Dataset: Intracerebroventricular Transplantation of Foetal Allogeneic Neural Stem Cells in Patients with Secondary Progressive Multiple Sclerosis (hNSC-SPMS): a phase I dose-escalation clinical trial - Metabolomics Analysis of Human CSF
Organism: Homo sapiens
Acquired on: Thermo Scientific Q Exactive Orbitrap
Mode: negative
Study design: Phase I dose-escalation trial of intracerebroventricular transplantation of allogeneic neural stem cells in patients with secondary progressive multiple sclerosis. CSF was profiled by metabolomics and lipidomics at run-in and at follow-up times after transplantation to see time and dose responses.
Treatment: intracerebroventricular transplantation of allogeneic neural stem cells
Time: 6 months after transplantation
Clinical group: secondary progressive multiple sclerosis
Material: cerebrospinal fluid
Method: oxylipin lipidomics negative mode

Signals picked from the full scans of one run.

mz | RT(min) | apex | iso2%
164.8946 | 5.05 | 2.9e4 | -
393.1047 | 5.05 | 2.7e4 | -
659.0823 | 5.05 | 2.5e4 | -
451.0227 | 5.05 | 2.5e4 | -
611.1333 | 5.05 | 2.4e4 | -
365.0345 | 5.05 | 2.2e4 | -
569.0675 | 5.05 | 1.8e5 | 26
433.0116 | 5.05 | 7.7e4 | 18
559.0387 | 5.05 | 6.8e4 | 65
342.2650 | 5.05 | 2.8e4 | -
171.0655 | 5.05 | 2.2e4 | -
375.0249 | 5.06 | 8.5e4 | -
311.0628 | 5.06 | 2.1e4 | -
173.0297 | 5.07 | 2.2e4 | -
502.3750 | 5.08 | 4.0e4 | -
141.0658 | 5.08 | 3.8e4 | -
241.1191 | 5.08 | 2.2e4 | -
537.0958 | 5.09 | 5.6e4 | -
597.0808 | 5.09 | 1.3e5 | -
319.2311 | 5.09 | 2.8e4 | -
699.0763 | 5.10 | 1.6e5 | 40
653.0863 | 5.10 | 1.1e5 | -
240.0633 | 5.10 | 9.2e4 | -
531.3173 | 5.10 | 7.9e4 | -
627.1089 | 5.10 | 5.2e4 | -
499.0432 | 5.10 | 5.0e4 | -
615.1104 | 5.10 | 3.3e4 | -
643.0576 | 5.10 | 3.3e4 | -
655.0869 | 5.10 | 2.8e4 | -
562.0575 | 5.10 | 2.6e4 | -
534.0209 | 5.10 | 2.1e4 | -
629.1254 | 5.10 | 3.2e5 | -
453.0366 | 5.10 | 3.0e5 | -
347.0111 | 5.10 | 2.3e5 | 14
671.0999 | 5.10 | 2.2e5 | 42
232.9243 | 5.10 | 2.2e5 | -
602.0890 | 5.10 | 1.8e5 | 35
350.9697 | 5.10 | 1.8e5 | 13
274.9717 | 5.10 | 1.6e5 | -
465.0558 | 5.10 | 1.6e5 | -
418.9587 | 5.10 | 1.4e5 | -
507.0020 | 5.10 | 1.3e5 | -
731.0665 | 5.10 | 1.3e5 | 52
305.9635 | 5.10 | 1.1e5 | -
491.0902 | 5.10 | 1.0e5 | -
393.0166 | 5.10 | 7.7e4 | -
564.3443 | 5.10 | 6.5e4 | -
223.3759 | 5.10 | 4.6e4 | -
641.0168 | 5.10 | 4.2e4 | 63
317.0184 | 5.10 | 4.1e4 | -
533.0051 | 5.10 | 4.1e4 | -
471.0246 | 5.10 | 3.8e4 | -
149.0709 | 5.10 | 3.6e4 | -
583.0482 | 5.10 | 3.4e4 | -
165.2611 | 5.10 | 3.2e4 | -
239.4448 | 5.10 | 3.1e4 | -
637.0677 | 5.10 | 2.6e4 | -
234.9212 | 5.10 | 2.6e4 | -
537.0773 | 5.10 | 2.4e4 | -
320.9769 | 5.10 | 2.3e4 | -
342.9600 | 5.10 | 2.3e4 | -
539.0933 | 5.11 | 2.3e5 | 33
306.9610 | 5.11 | 8.1e4 | -
581.0474 | 5.11 | 5.4e4 | -
233.9239 | 5.11 | 4.5e4 | -
624.1076 | 5.11 | 4.3e4 | -
638.1261 | 5.11 | 3.5e4 | -
275.9711 | 5.11 | 2.7e4 | -
607.0004 | 5.11 | 2.6e4 | -
478.2936 | 5.11 | 2.4e4 | -
278.9301 | 5.11 | 2.0e4 | -
467.0533 | 5.12 | 8.2e4 | -
643.1411 | 5.12 | 7.2e4 | 40
561.0569 | 5.12 | 6.5e4 | -
539.0122 | 5.12 | 5.9e4 | -
589.0700 | 5.12 | 5.6e4 | -
654.0871 | 5.12 | 4.2e4 | -
389.0589 | 5.12 | 3.7e4 | -
525.0416 | 5.12 | 3.5e4 | -
639.1272 | 5.12 | 2.7e4 | -
563.0356 | 5.12 | 2.6e4 | -
490.9980 | 5.12 | 2.5e4 | -
513.0589 | 5.12 | 2.0e4 | -
112.9842 | 5.12 | 2.5e5 | -
635.0370 | 5.12 | 2.4e5 | 60
645.0659 | 5.12 | 1.9e5 | 34
315.0579 | 5.12 | 1.7e5 | -
630.1261 | 5.12 | 1.6e5 | -
667.0481 | 5.12 | 1.2e5 | 52
647.1091 | 5.12 | 1.1e5 | 68
631.1243 | 5.12 | 1.1e5 | -
701.4272 | 5.12 | 1.1e5 | -
623.1259 | 5.12 | 7.8e4 | 25
527.0204 | 5.12 | 6.7e4 | 26
725.3230 | 5.12 | 5.9e4 | -
691.3985 | 5.12 | 5.4e4 | -
466.0563 | 5.12 | 5.0e4 | -
526.0769 | 5.12 | 4.2e4 | -
582.0488 | 5.12 | 4.0e4 | -
713.0525 | 5.12 | 3.0e4 | -
628.1090 | 5.12 | 2.9e4 | -
420.9564 | 5.12 | 2.8e4 | -
317.0546 | 5.12 | 2.7e4 | -
651.1050 | 5.12 | 2.7e4 | -
700.9827 | 5.12 | 2.5e4 | -
607.0671 | 5.12 | 2.4e4 | -
659.0273 | 5.13 | 1.7e5 | 41
698.2866 | 5.13 | 4.4e4 | -
576.9975 | 5.13 | 3.6e4 | -
701.1648 | 5.13 | 3.0e4 | -
611.1332 | 5.13 | 2.8e4 | -
739.3385 | 5.13 | 2.7e4 | -
689.0917 | 5.13 | 2.2e4 | -
693.3971 | 5.13 | 2.0e4 | -
640.1262 | 5.13 | 2.1e4 | -
373.0629 | 5.14 | 1.3e5 | -
415.1466 | 5.14 | 3.6e4 | -
369.1409 | 5.15 | 9.3e4 | -
333.1380 | 5.15 | 8.2e4 | -
222.6791 | 5.15 | 3.7e4 | -
164.8181 | 5.15 | 2.7e4 | -
583.2563 | 5.15 | 1.0e5 | -
238.6729 | 5.15 | 2.3e4 | -
505.3021 | 5.16 | 2.3e4 | -
613.0754 | 5.17 | 6.9e4 | 39
553.0364 | 5.17 | 3.6e4 | 34
573.0907 | 5.19 | 5.8e4 | -
519.1033 | 5.19 | 2.9e4 | -
713.3228 | 5.19 | 2.6e4 | -
677.4115 | 5.19 | 2.1e4 | -
597.0810 | 5.19 | 2.8e5 | 38
643.0861 | 5.19 | 9.9e4 | 37
431.1234 | 5.19 | 5.8e4 | -
633.0577 | 5.19 | 4.0e4 | -
477.3698 | 5.19 | 3.0e4 | -
634.0584 | 5.19 | 2.7e4 | -
271.2280 | 5.20 | 8.2e4 | -
559.0387 | 5.20 | 6.7e4 | 73
433.0112 | 5.20 | 6.2e4 | -
569.0673 | 5.20 | 4.7e4 | -
451.0226 | 5.20 | 3.7e4 | -
635.0564 | 5.20 | 3.1e4 | -
570.0677 | 5.20 | 3.0e4 | -
425.0533 | 5.20 | 2.2e4 | -
591.0500 | 5.20 | 2.0e4 | -
351.2212 | 5.21 | 2.2e4 | -
531.3175 | 5.22 | 6.0e4 | -
733.1372 | 5.23 | 1.4e5 | 46
723.1082 | 5.23 | 3.5e4 | 82
116.9196 | 5.23 | 3.1e4 | -
238.9314 | 5.24 | 2.0e4 | -
387.0610 | 5.24 | 3.2e5 | 18
573.0905 | 5.26 | 1.1e5 | -
475.3638 | 5.26 | 3.6e4 | -
465.1108 | 5.27 | 4.1e4 | -
627.1657 | 5.28 | 1.4e5 | -
321.2100 | 5.28 | 2.1e5 | -
103.0386 | 5.28 | 1.7e5 | -
164.8201 | 5.28 | 1.7e5 | -
639.1819 | 5.29 | 1.3e5 | -
139.0058 | 5.29 | 9.9e4 | -
136.0466 | 5.29 | 3.2e5 | -
164.8175 | 5.29 | 1.9e5 | -
223.6766 | 5.29 | 1.7e5 | -
150.9877 | 5.29 | 1.6e5 | -
243.0352 | 5.29 | 1.2e5 | -
130.0398 | 5.29 | 1.1e5 | -
169.0335 | 5.29 | 8.3e4 | -
133.0677 | 5.30 | 2.1e5 | -
239.6693 | 5.30 | 2.0e5 | -
301.0410 | 5.30 | 2.0e5 | -
167.0192 | 5.30 | 1.9e5 | -
524.0807 | 5.30 | 1.5e5 | -
282.9942 | 5.30 | 1.4e5 | -
660.0283 | 5.30 | 1.3e5 | -
242.0387 | 5.30 | 1.3e5 | -
387.0971 | 5.30 | 1.2e5 | -
265.1473 | 5.30 | 1.1e5 | -
509.0638 | 5.30 | 2.7e5 | -
221.0484 | 5.30 | 1.6e5 | -
224.6711 | 5.30 | 1.5e5 | -
297.5816 | 5.30 | 1.5e5 | -
598.1304 | 5.30 | 1.4e5 | -
582.6058 | 5.30 | 1.2e5 | -
224.6758 | 5.30 | 1.1e5 | -
240.6642 | 5.30 | 1.1e5 | -
140.0705 | 5.30 | 1.1e5 | -
312.5049 | 5.31 | 3.0e5 | -
165.2612 | 5.31 | 2.6e5 | -
391.0191 | 5.31 | 1.7e5 | -
449.3117 | 5.31 | 1.2e5 | -
433.0659 | 5.31 | 8.7e4 | -
553.1094 | 5.32 | 1.8e5 | -
151.0501 | 5.32 | 7.2e4 | -
496.0485 | 5.32 | 5.6e4 | -
567.0883 | 5.33 | 2.9e5 | -
569.0858 | 5.33 | 1.2e5 | -
531.0460 | 5.33 | 1.1e5 | -
377.0035 | 5.33 | 9.8e4 | -
577.0676 | 5.33 | 7.8e4 | -
